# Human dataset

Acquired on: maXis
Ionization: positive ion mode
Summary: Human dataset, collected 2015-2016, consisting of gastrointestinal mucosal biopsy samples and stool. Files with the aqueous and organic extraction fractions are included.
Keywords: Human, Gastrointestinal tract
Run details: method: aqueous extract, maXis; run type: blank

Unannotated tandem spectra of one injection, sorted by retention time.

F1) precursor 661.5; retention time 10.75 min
(117.1,83)
(133.1,101)
(147.1,54)
(175.1,65)
(177.1,62)
(251.2,62)
(495.2,70)
(658.1,57)
(659.1,62)
(661.5,999)

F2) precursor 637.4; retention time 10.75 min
(133.1,128)
(177.1,126)
(199.2,101)
(634.4,322)
(634.9,141)
(635.1,95)
(635.4,420)
(635.7,132)
(637.4,999)
(637.5,96)

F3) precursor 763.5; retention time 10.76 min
(133.1,28)
(147.1,22)
(177.1,19)
(199.2,28)
(351.2,19)
(698.4,27)
(760.5,24)
(761.5,25)
(763.5,999)
(763.6,33)

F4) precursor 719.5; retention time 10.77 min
(117.1,20)
(133.1,24)
(145.1,19)
(166.1,20)
(177.1,21)
(199.2,21)
(716.8,44)
(717.1,30)
(717.4,23)
(719.5,999)

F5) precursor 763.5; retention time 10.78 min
(133.1,64)
(141.2,116)
(199.2,65)
(213.1,55)
(235.2,53)
(294.2,48)
(760.0,46)
(761.5,78)
(761.9,42)
(763.5,999)

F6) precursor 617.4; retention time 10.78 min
(133.1,120)
(144.1,81)
(177.1,114)
(333.9,85)
(456.0,81)
(476.0,83)
(478.0,132)
(540.0,270)
(617.4,259)
(617.4,999)

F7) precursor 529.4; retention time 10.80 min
(151.1,12)
(189.0,9)
(240.2,11)
(272.1,11)
(314.3,10)
(526.4,13)
(527.4,11)
(527.8,17)
(529.3,12)
(529.4,999)

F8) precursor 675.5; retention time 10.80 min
(117.1,36)
(133.1,42)
(141.2,21)
(177.1,29)
(283.2,16)
(373.2,18)
(671.9,16)
(673.5,23)
(673.7,18)
(675.5,999)

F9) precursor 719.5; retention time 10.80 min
(102.1,81)
(145.1,56)
(161.1,54)
(177.1,79)
(188.1,64)
(215.2,51)
(294.2,61)
(716.8,69)
(717.4,57)
(719.5,999)

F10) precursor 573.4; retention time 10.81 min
(133.1,88)
(195.1,69)
(216.1,72)
(225.0,76)
(241.0,80)
(309.1,53)
(527.4,65)
(571.3,62)
(573.4,999)
(573.5,62)

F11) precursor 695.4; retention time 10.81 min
(117.1,110)
(133.1,121)
(141.2,97)
(177.1,136)
(257.2,122)
(445.3,94)
(692.4,363)
(692.9,296)
(693.4,146)
(695.4,999)

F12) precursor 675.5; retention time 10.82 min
(117.1,35)
(124.1,22)
(133.1,30)
(141.2,37)
(177.1,37)
(423.3,23)
(672.0,27)
(672.5,32)
(673.5,38)
(675.5,999)

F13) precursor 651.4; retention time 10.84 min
(133.1,275)
(151.1,116)
(177.1,202)
(621.4,110)
(648.4,310)
(648.9,285)
(649.4,320)
(649.5,106)
(649.8,140)
(651.4,999)

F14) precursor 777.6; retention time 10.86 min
(131.1,64)
(133.1,89)
(141.2,51)
(177.1,124)
(185.2,50)
(199.1,60)
(257.3,77)
(706.6,50)
(775.2,58)
(777.6,999)

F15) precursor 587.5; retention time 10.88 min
(133.1,10)
(141.2,13)
(158.1,12)
(177.1,10)
(191.1,11)
(240.3,10)
(280.2,10)
(584.5,11)
(585.5,17)
(587.5,999)

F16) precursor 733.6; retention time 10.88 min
(133.1,32)
(141.2,48)
(147.1,44)
(166.1,32)
(177.1,43)
(279.2,35)
(638.4,27)
(731.5,25)
(731.9,30)
(733.6,999)

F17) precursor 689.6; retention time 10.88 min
(117.1,24)
(133.1,38)
(141.2,18)
(177.1,20)
(257.3,19)
(687.5,25)
(687.9,37)
(689.5,30)
(689.6,999)
(689.8,29)

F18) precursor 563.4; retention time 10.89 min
(133.1,60)
(157.1,56)
(177.1,41)
(185.2,61)
(282.3,43)
(307.1,43)
(560.5,78)
(561.4,69)
(561.9,44)
(563.4,999)

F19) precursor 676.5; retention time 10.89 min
(103.1,42)
(133.1,66)
(177.1,40)
(199.2,38)
(279.2,37)
(309.2,41)
(674.2,117)
(674.5,130)
(674.8,78)
(676.5,999)

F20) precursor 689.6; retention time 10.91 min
(133.1,45)
(177.1,24)
(199.1,18)
(621.4,17)
(687.2,19)
(687.5,64)
(687.8,51)
(689.6,999)
(689.7,20)
(689.8,18)

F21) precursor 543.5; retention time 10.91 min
(249.2,10)
(272.2,19)
(356.9,10)
(459.3,10)
(498.6,10)
(540.5,13)
(541.4,14)
(541.5,15)
(543.5,999)
(543.7,16)

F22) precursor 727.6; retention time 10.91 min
(117.1,50)
(166.1,39)
(243.7,41)
(257.3,43)
(265.2,35)
(685.5,117)
(686.5,66)
(727.6,999)
(727.6,113)
(727.9,76)

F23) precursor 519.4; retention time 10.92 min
(66.7,41)
(133.1,61)
(151.1,39)
(160.6,44)
(219.6,40)
(268.3,65)
(280.3,49)
(416.7,44)
(517.4,62)
(519.4,999)

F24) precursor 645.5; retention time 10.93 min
(133.1,15)
(166.1,14)
(177.1,14)
(563.4,16)
(621.4,19)
(643.4,35)
(643.8,14)
(645.4,37)
(645.5,999)
(645.8,44)

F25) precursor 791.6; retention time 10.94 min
(117.1,44)
(124.1,46)
(133.1,77)
(141.2,44)
(177.1,86)
(250.2,47)
(257.2,43)
(721.5,50)
(791.5,81)
(791.6,999)

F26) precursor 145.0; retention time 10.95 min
(70.7,42)
(104.0,979)
(105.0,92)
(106.0,463)
(119.8,55)
(122.0,999)
(123.0,44)
(124.0,620)
(132.0,931)
(134.0,400)

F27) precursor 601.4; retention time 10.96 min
(133.1,12)
(175.1,11)
(177.1,15)
(395.3,14)
(599.1,12)
(599.4,12)
(601.4,25)
(601.4,999)
(601.6,12)
(601.7,28)

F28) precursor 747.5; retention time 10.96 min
(133.1,50)
(141.2,21)
(215.2,26)
(221.1,23)
(743.9,64)
(744.4,76)
(745.4,32)
(745.8,50)
(747.1,25)
(747.5,999)

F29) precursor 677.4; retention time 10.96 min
(133.1,93)
(175.1,96)
(177.1,86)
(301.2,57)
(308.2,86)
(373.2,71)
(673.7,59)
(675.4,118)
(677.4,999)
(677.7,147)

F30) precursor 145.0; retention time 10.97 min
(71.6,41)
(103.9,681)
(104.9,59)
(105.9,268)
(122.0,999)
(123.0,54)
(124.0,514)
(132.0,721)
(133.0,79)
(133.9,281)
